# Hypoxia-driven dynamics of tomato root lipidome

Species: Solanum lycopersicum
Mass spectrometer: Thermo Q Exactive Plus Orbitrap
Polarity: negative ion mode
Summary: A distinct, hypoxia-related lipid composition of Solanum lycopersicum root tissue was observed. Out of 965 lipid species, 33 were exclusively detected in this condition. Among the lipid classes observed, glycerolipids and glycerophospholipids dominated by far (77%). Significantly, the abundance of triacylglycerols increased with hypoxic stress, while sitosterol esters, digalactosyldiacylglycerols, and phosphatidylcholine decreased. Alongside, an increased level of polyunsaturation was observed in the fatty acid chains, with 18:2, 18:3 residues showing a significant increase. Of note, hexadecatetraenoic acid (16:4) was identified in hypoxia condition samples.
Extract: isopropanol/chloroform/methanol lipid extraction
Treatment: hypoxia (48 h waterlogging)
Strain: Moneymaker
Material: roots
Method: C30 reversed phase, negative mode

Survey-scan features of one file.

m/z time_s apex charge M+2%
307.080 66 1.5e5 - -
166.050 66 1.4e5 - -
209.154 66 1.4e5 - -
283.192 66 9.2e4 - -
228.132 66 7.2e4 - -
158.981 66 7.0e4 - -
299.150 68 3.9e5 1 -
243.160 68 3.4e5 - -
381.153 68 2.0e5 - -
213.149 68 1.7e5 - -
345.156 68 1.5e5 - -
435.223 68 1.5e5 - -
329.197 68 1.4e5 - -
344.172 68 1.3e5 - -
423.164 68 1.3e5 - -
296.151 68 9.7e4 - -
257.085 68 8.5e4 - -
339.218 68 6.7e4 - -
284.159 68 6.7e4 - -
265.160 69 4.9e5 - -
393.102 69 4.4e5 - -
329.152 69 3.4e5 - -
257.176 69 3.0e5 - -
399.203 69 2.9e5 - -
285.207 69 2.3e5 - -
101.059 69 2.1e5 - -
392.094 69 2.1e5 - -
265.005 69 2.0e5 - -
533.314 69 2.0e5 - -
625.360 69 2.0e5 - -
333.136 69 1.8e5 - -
223.170 69 1.8e5 - -
307.192 69 1.6e5 - -
287.223 69 1.5e5 - -
269.176 69 1.5e5 - -
268.156 69 1.3e5 - -
211.133 69 1.2e5 - -
318.192 69 1.2e5 - -
245.176 69 1.1e5 - -
297.207 69 1.0e5 - -
571.255 69 1.0e5 - -
225.149 69 1.0e5 - -
194.082 71 4.3e5 - -
201.149 71 4.0e5 - -
313.239 71 3.7e5 1 -
153.868 71 3.7e5 - -
122.897 71 3.5e5 - -
135.893 71 3.2e5 - -
195.138 71 2.6e5 - -
360.276 71 2.5e5 - -
364.177 71 2.5e5 - -
414.076 71 2.3e5 - -
281.176 71 2.2e5 - -
242.082 71 1.9e5 - -
428.070 71 1.9e5 - -
271.191 71 1.8e5 - -
207.139 71 1.7e5 - -
215.165 71 1.6e5 - -
413.078 71 1.4e5 - -
418.041 71 1.4e5 - -
357.228 71 1.3e5 - -
331.150 71 1.2e5 - -
341.161 71 1.1e5 - -
377.182 71 9.1e4 - -
355.213 71 8.7e4 - -
158.968 71 7.7e4 - -
234.820 71 6.2e4 - -
255.160 72 4.5e5 1 -
255.822 72 3.2e5 - -
205.839 72 3.1e5 - -
257.819 72 2.9e5 - -
207.836 72 2.5e5 - -
170.832 72 2.2e5 - -
454.017 72 1.7e5 - -
169.863 72 1.5e5 - -
363.203 72 1.4e5 - -
132.899 72 1.3e5 - -
303.973 72 1.1e5 - -
277.875 72 1.1e5 - -
171.860 72 1.0e5 - -
137.891 72 8.9e4 - -
305.970 72 8.1e4 - -
430.094 72 5.9e4 - -
369.153 74 3.4e5 1 -
179.891 74 3.1e5 - -
660.343 74 3.0e5 1 -
293.870 74 2.0e5 - -
312.769 74 1.7e5 - -
291.137 74 1.5e5 - -
181.889 74 1.2e5 - -
314.766 74 1.2e5 - -
165.894 74 7.8e4 - -
397.148 74 7.3e4 - -
412.084 74 6.8e4 - -
132.867 74 6.5e4 - -
237.149 76 2.1e5 - -
334.166 76 1.9e5 - -
163.896 76 1.6e5 - -
540.117 76 7.5e4 - -
173.868 76 6.6e4 - -
457.183 76 5.7e4 - -
509.165 76 5.7e4 - -
539.110 77 7.7e4 - -
144.927 77 6.8e4 - -
394.079 80 7.7e4 - -
213.910 80 6.3e4 - -
304.899 82 1.3e5 - -
113.024 82 7.0e4 - -
278.025 82 5.8e4 - -
190.927 84 1.8e5 - -
265.011 84 5.7e4 - -
173.925 85 4.1e5 - -
100.925 85 3.9e5 - -
130.928 85 2.5e5 - -
305.049 85 1.3e5 - -
315.254 85 1.3e5 - -
239.067 85 1.2e5 - -
365.073 85 1.2e5 - -
258.057 85 1.1e5 - -
301.904 85 7.3e4 - -
410.071 85 7.3e4 - -
148.938 85 6.4e4 - -
213.918 85 6.0e4 - -
199.850 86 4.5e5 1 16
350.046 86 3.5e5 1 -
226.978 86 1.8e5 - -
417.876 86 8.5e4 1 -
287.904 86 7.8e4 - -
112.980 86 7.6e4 - -
171.946 86 7.4e4 - -
286.052 86 6.6e4 - -
354.204 86 5.5e4 - -
134.921 88 1.2e5 - -
117.918 89 4.0e5 - -
100.925 91 4.6e5 - -
257.909 91 1.8e5 - -
359.208 91 1.6e5 - -
115.878 91 1.0e5 - -
180.973 91 9.4e4 - -
144.928 91 9.4e4 - -
206.972 91 8.3e4 - -
148.938 91 8.3e4 - -
267.197 91 8.3e4 - -
256.906 91 8.3e4 - -
507.273 91 6.5e4 - -
160.917 93 4.2e5 - -
562.315 93 2.6e5 1 -
235.926 93 2.2e5 - -
297.171 93 1.6e5 - -
342.855 93 1.5e5 - -
397.227 93 1.4e5 1 -
341.857 93 1.3e5 - -
115.915 93 9.5e4 - -
151.988 93 7.8e4 - -
415.318 93 6.7e4 - -
340.860 93 5.9e4 - -
116.886 93 5.6e4 - -
249.978 93 5.5e4 - -
277.145 94 6.9e4 - -
688.374 95 7.4e4 - -
117.918 97 4.3e5 - -
441.253 97 6.6e4 - -
325.184 98 4.8e5 1 7
295.228 98 9.8e4 - -
116.923 98 7.3e4 - -
310.178 98 6.6e4 - -
393.105 98 6.2e4 - -
146.922 99 1.7e5 - -
148.918 99 1.4e5 - -
229.181 99 9.5e4 - -
144.980 99 8.5e4 - -
309.174 101 4.1e5 - -
112.988 101 7.1e4 - -
474.263 102 3.5e5 1 -
134.921 102 1.9e5 - -
316.062 102 1.8e5 - -
271.064 102 1.8e5 - -
102.931 102 1.4e5 - -
158.968 102 1.1e5 - -
393.250 102 8.3e4 - -
112.980 102 7.0e4 - -
187.941 102 6.0e4 - -
144.916 104 9.8e4 - -
116.931 104 6.8e4 - -
194.035 104 6.2e4 - -
147.920 105 1.7e5 - -
144.867 105 1.1e5 - -
128.927 105 8.0e4 - -
291.160 105 3.8e5 1 -
351.091 105 2.4e5 - -
146.927 105 2.1e5 - -
101.923 105 1.7e5 - -
144.916 105 1.2e5 - -
380.093 105 1.1e5 1 -
112.980 105 8.8e4 - -
112.946 105 8.4e4 - -
132.915 105 7.8e4 - -
116.887 105 7.0e4 - -
113.024 105 6.8e4 - -
243.196 107 7.1e4 - -
